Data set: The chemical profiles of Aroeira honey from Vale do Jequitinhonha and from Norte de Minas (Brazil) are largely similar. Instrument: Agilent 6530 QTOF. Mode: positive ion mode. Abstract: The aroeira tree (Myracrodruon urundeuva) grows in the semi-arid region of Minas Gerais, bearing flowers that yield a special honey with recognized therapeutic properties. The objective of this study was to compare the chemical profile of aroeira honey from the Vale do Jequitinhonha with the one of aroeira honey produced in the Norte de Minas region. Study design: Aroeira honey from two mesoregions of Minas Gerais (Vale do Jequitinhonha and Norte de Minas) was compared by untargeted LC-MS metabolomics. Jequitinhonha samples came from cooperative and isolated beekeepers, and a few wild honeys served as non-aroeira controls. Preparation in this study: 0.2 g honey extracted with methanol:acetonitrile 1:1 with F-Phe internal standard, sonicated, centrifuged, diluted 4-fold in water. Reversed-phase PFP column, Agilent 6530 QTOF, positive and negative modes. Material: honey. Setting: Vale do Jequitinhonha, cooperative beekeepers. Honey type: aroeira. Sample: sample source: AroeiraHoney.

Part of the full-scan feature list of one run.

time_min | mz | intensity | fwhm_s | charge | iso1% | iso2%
8.89 | 123.045 | 9.9e2 | 6 | - | - | -
8.89 | 463.170 | 9.8e2 | 14 | - | - | -
8.90 | 107.050 | 1.3e3 | 6 | - | - | -
8.90 | 226.957 | 1.1e3 | 4 | - | - | -
8.90 | 329.109 | 1.0e3 | 5 | - | - | -
8.90 | 329.171 | 2.0e3 | 10 | - | - | -
8.90 | 175.122 | 1.6e3 | 4 | - | - | -
8.90 | 143.072 | 1.4e3 | 5 | - | - | -
8.90 | 170.072 | 1.2e3 | 6 | - | - | -
8.90 | 513.156 | 1.2e3 | 4 | - | - | -
8.90 | 351.096 | 9.6e2 | 6 | - | - | -
8.91 | 315.156 | 2.6e3 | 7 | - | - | -
8.91 | 195.090 | 1.9e3 | 5 | - | - | -
8.91 | 287.111 | 1.9e3 | 17 | - | - | -
8.91 | 108.081 | 1.5e3 | 30 | - | - | -
8.91 | 393.302 | 1.1e3 | 7 | - | - | -
8.91 | 115.055 | 9.9e2 | 5 | - | - | -
8.92 | 107.073 | 4.1e3 | 32 | - | - | -
8.92 | 343.132 | 1.2e3 | 3 | - | - | -
8.92 | 415.182 | 9.7e2 | 4 | - | - | -
8.93 | 130.065 | 3.1e3 | 5 | - | - | -
8.93 | 267.121 | 3.0e3 | 4 | - | - | -
8.93 | 245.138 | 1.6e3 | 5 | - | - | -
8.93 | 281.102 | 1.0e3 | 6 | - | - | -
8.93 | 255.112 | 9.6e2 | 8 | - | - | -
8.94 | 384.158 | 1.3e3 | 15 | - | - | -
8.94 | 279.155 | 9.8e2 | 4 | - | - | -
8.95 | 121.064 | 2.5e3 | 4 | - | - | -
8.95 | 355.071 | 2.1e3 | 4 | - | - | -
8.95 | 299.106 | 2.0e3 | 5 | - | - | -
8.95 | 116.931 | 1.2e3 | 17 | - | - | -
8.95 | 365.160 | 1.1e3 | 4 | - | - | -
8.95 | 151.030 | 1.1e3 | 5 | - | - | -
8.96 | 114.950 | 9.8e2 | 4 | - | - | -
8.96 | 151.075 | 1.8e3 | 4 | - | - | -
8.96 | 170.997 | 1.0e3 | 16 | - | - | -
8.97 | 327.202 | 3.3e3 | 4 | - | - | -
8.97 | 122.967 | 1.3e3 | 8 | - | - | -
8.98 | 118.065 | 4.1e3 | 5 | - | - | -
8.98 | 128.050 | 2.9e3 | 4 | - | - | -
8.99 | 117.058 | 3.4e3 | 5 | - | - | -
8.99 | 255.090 | 3.0e3 | 4 | - | - | -
8.99 | 104.050 | 1.8e3 | 5 | - | - | -
8.99 | 409.155 | 1.7e3 | 4 | - | - | -
9.00 | 190.112 | 3.1e3 | 4 | - | - | -
9.00 | 597.294 | 2.5e3 | 4 | 1 | 25 | -
9.00 | 323.031 | 2.4e3 | 3 | - | - | -
9.00 | 127.008 | 2.3e3 | 5 | - | - | -
9.00 | 321.032 | 2.2e3 | 4 | - | - | -
9.00 | 261.034 | 1.8e3 | 4 | - | - | -
9.00 | 243.023 | 1.8e3 | 5 | - | - | -
9.00 | 143.002 | 1.7e3 | 5 | - | - | -
9.00 | 265.069 | 1.6e3 | 5 | - | - | -
9.00 | 351.133 | 1.4e3 | 6 | - | - | -
9.00 | 541.224 | 1.3e3 | 4 | - | - | -
9.00 | 223.065 | 1.1e3 | 7 | - | - | -
9.00 | 225.079 | 1.0e3 | 3 | - | - | -
9.01 | 209.085 | 4.4e3 | 3 | - | - | -
9.01 | 513.214 | 4.1e3 | 3 | - | - | -
9.01 | 243.093 | 3.4e3 | 4 | - | - | -
9.01 | 271.062 | 2.7e3 | 4 | - | - | -
9.01 | 207.115 | 1.6e3 | 2 | - | - | -
9.01 | 261.039 | 1.5e3 | 7 | - | - | -
9.01 | 249.093 | 1.5e3 | 6 | - | - | -
9.01 | 221.107 | 1.5e3 | 4 | - | - | -
9.01 | 477.237 | 1.2e3 | 3 | - | - | -
9.01 | 111.012 | 1.2e3 | 7 | - | - | -
9.01 | 341.061 | 1.1e3 | 4 | - | - | -
9.01 | 191.072 | 1.0e3 | 3 | - | - | -
9.01 | 303.106 | 2.9e3 | 6 | - | - | -
9.01 | 255.093 | 2.8e3 | 4 | - | - | -
9.01 | 247.096 | 2.4e3 | 4 | - | - | -
9.01 | 105.070 | 2.3e3 | 4 | - | - | -
9.01 | 445.265 | 1.8e3 | 3 | - | - | -
9.01 | 172.101 | 1.5e3 | 2 | - | - | -
9.01 | 119.085 | 1.4e3 | 8 | - | - | -
9.01 | 169.123 | 1.2e3 | 5 | - | - | -
9.01 | 509.168 | 1.0e3 | 4 | - | - | -
9.01 | 121.102 | 1.0e3 | 7 | - | - | -
9.02 | 387.168 | 1.9e3 | 4 | - | - | -
9.02 | 111.081 | 1.8e3 | 5 | - | - | -
9.02 | 449.198 | 1.2e3 | 4 | - | - | -
9.03 | 297.241 | 1.6e3 | 10 | - | - | -
9.03 | 216.979 | 9.9e2 | 19 | - | - | -
9.05 | 333.145 | 4.0e3 | 6 | 1 | 20 | -
9.06 | 363.162 | 2.6e3 | 5 | - | - | -
9.06 | 245.136 | 2.5e3 | 11 | - | - | -
9.06 | 305.157 | 1.5e3 | 7 | - | - | -
9.06 | 122.969 | 1.1e3 | 9 | - | - | -
9.06 | 107.073 | 4.0e3 | 5 | - | - | -
9.06 | 149.060 | 1.6e3 | 5 | - | - | -
9.06 | 299.064 | 9.8e2 | 9 | - | - | -
9.07 | 299.102 | 3.2e3 | 5 | - | - | -
9.07 | 199.028 | 1.2e3 | 7 | - | - | -
9.07 | 140.999 | 1.1e3 | 2 | - | - | -
9.07 | 265.024 | 1.0e3 | 13 | - | - | -
9.07 | 201.124 | 9.8e2 | 16 | - | - | -
9.08 | 263.140 | 1.3e3 | 6 | - | - | -
9.08 | 105.034 | 1.0e3 | 7 | - | - | -
9.09 | 284.106 | 1.9e3 | 3 | - | - | -
9.09 | 351.095 | 1.0e3 | 6 | - | - | -
9.10 | 275.147 | 2.1e3 | 5 | - | - | -
9.10 | 305.146 | 1.5e3 | 4 | - | - | -
9.10 | 149.096 | 1.2e3 | 7 | - | - | -
9.11 | 195.093 | 1.2e3 | 5 | - | - | -
9.11 | 391.283 | 1.1e3 | 27 | - | - | -
9.11 | 287.147 | 1.0e3 | 7 | - | - | -
9.11 | 371.165 | 9.9e2 | 7 | - | - | -
9.11 | 372.162 | 9.9e2 | 4 | - | - | -
9.12 | 267.120 | 2.3e3 | 6 | - | - | -
9.12 | 366.115 | 1.3e3 | 4 | - | - | -
9.12 | 150.113 | 1.1e3 | 5 | - | - | -
9.12 | 186.150 | 1.1e3 | 11 | - | - | -
9.12 | 279.157 | 1.1e3 | 11 | - | - | -
9.12 | 359.134 | 1.0e3 | 7 | - | - | -
9.12 | 445.795 | 2.3e3 | 9 | 1 | 42 | -
9.12 | 167.107 | 1.8e3 | 5 | - | - | -
9.13 | 136.114 | 1.1e3 | 4 | - | - | -
9.13 | 313.117 | 1.1e3 | 5 | - | - | -
9.13 | 335.100 | 9.8e2 | 3 | - | - | -
9.14 | 357.209 | 2.8e3 | 5 | - | - | -
9.14 | 161.059 | 1.7e3 | 11 | - | - | -
9.14 | 393.296 | 1.4e3 | 3 | - | - | -
9.14 | 207.033 | 1.0e3 | 4 | - | - | -
9.15 | 223.095 | 1.6e3 | 4 | - | - | -
9.16 | 121.029 | 3.0e3 | 12 | - | - | -
9.16 | 309.122 | 2.2e3 | 6 | - | - | -
9.16 | 377.142 | 1.6e3 | 5 | - | - | -
9.16 | 371.183 | 1.5e3 | 4 | - | - | -
9.16 | 425.129 | 1.1e3 | 2 | - | - | -
9.16 | 435.156 | 1.0e3 | 3 | - | - | -
9.16 | 405.119 | 1.0e3 | 4 | - | - | -
9.16 | 176.987 | 9.9e2 | 4 | - | - | -
9.16 | 441.099 | 9.6e2 | 3 | - | - | -
9.17 | 389.154 | 1.6e3 | 5 | - | - | -
9.17 | 216.122 | 1.4e3 | 6 | - | - | -
9.17 | 169.121 | 1.3e3 | 4 | - | - | -
9.17 | 553.268 | 1.2e3 | 2 | - | - | -
9.17 | 123.117 | 2.2e3 | 5 | - | - | -
9.17 | 477.234 | 2.2e3 | 3 | - | - | -
9.17 | 449.192 | 2.2e3 | 3 | - | - | -
9.17 | 171.138 | 1.6e3 | 5 | - | - | -
9.17 | 348.049 | 1.4e3 | 4 | - | - | -
9.17 | 289.153 | 9.6e2 | 6 | - | - | -
9.18 | 195.076 | 3.4e3 | 3 | - | - | -
9.18 | 119.086 | 2.8e3 | 5 | - | - | -
9.18 | 309.095 | 2.2e3 | 5 | - | - | -
9.18 | 301.050 | 1.9e3 | 2 | - | - | -
9.18 | 198.110 | 1.8e3 | 4 | - | - | -
9.18 | 625.110 | 1.7e3 | 4 | - | - | -
9.18 | 108.084 | 1.7e3 | 6 | - | - | -
9.18 | 619.072 | 1.6e3 | 4 | - | - | -
9.18 | 141.023 | 1.5e3 | 5 | - | - | -
9.18 | 505.139 | 1.5e3 | 4 | - | - | -
9.18 | 259.061 | 1.3e3 | 3 | - | - | -
9.18 | 302.194 | 9.8e2 | 6 | - | - | -
9.19 | 143.002 | 4.2e3 | 5 | - | - | -
9.19 | 207.115 | 3.8e3 | 3 | - | - | -
9.19 | 223.064 | 3.3e3 | 6 | - | - | -
9.19 | 245.064 | 2.7e3 | 4 | - | - | -
9.19 | 111.012 | 2.6e3 | 7 | - | - | -
9.19 | 221.102 | 2.3e3 | 6 | - | - | -
9.19 | 105.045 | 2.1e3 | 4 | - | - | -
9.19 | 599.068 | 1.9e3 | 5 | - | - | -
9.19 | 123.012 | 1.8e3 | 4 | - | - | -
9.19 | 305.054 | 1.8e3 | 4 | - | - | -
9.19 | 142.948 | 1.7e3 | 6 | - | - | -
9.19 | 138.068 | 1.6e3 | 3 | - | - | -
9.19 | 399.260 | 1.6e3 | 5 | - | - | -
9.19 | 133.101 | 1.5e3 | 7 | - | - | -
9.19 | 621.070 | 1.4e3 | 4 | - | - | -
9.19 | 245.021 | 1.3e3 | 5 | - | - | -
9.19 | 428.198 | 1.2e3 | 3 | - | - | -
9.19 | 581.088 | 1.2e3 | 3 | - | - | -
9.19 | 409.149 | 1.1e3 | 5 | - | - | -
9.19 | 277.050 | 1.1e3 | 6 | - | - | -
9.19 | 256.099 | 1.1e3 | 4 | - | - | -
9.19 | 633.147 | 1.0e3 | 3 | - | - | -
9.19 | 293.073 | 9.8e2 | 5 | - | - | -
9.19 | 690.982 | 9.7e2 | 3 | - | - | -
9.19 | 173.118 | 9.7e2 | 4 | - | - | -
9.19 | 123.080 | 9.7e2 | 6 | - | - | -
9.20 | 401.250 | 4.1e3 | 5 | - | - | -
9.20 | 365.228 | 4.1e3 | 3 | - | - | -
9.20 | 325.025 | 3.9e3 | 3 | - | - | -
9.20 | 263.130 | 3.8e3 | 3 | 1 | 23 | -
9.20 | 571.144 | 3.6e3 | 4 | 1 | 33 | 93
9.20 | 182.122 | 3.2e3 | 3 | - | - | -
9.20 | 421.254 | 2.9e3 | 4 | - | - | -
9.20 | 383.031 | 2.8e3 | 4 | - | - | -
9.20 | 497.236 | 2.7e3 | 5 | 1 | 46 | 43
9.20 | 577.091 | 2.6e3 | 4 | - | - | -
9.20 | 623.110 | 2.4e3 | 4 | - | - | -
9.20 | 241.105 | 2.2e3 | 4 | - | - | -
9.20 | 465.188 | 2.1e3 | 5 | - | - | -
9.20 | 465.235 | 2.0e3 | 5 | - | - | -
9.20 | 402.252 | 2.0e3 | 3 | - | - | -
9.20 | 125.027 | 1.9e3 | 5 | - | - | -
9.20 | 120.091 | 1.9e3 | 4 | - | - | -
9.20 | 331.060 | 1.8e3 | 5 | - | - | -
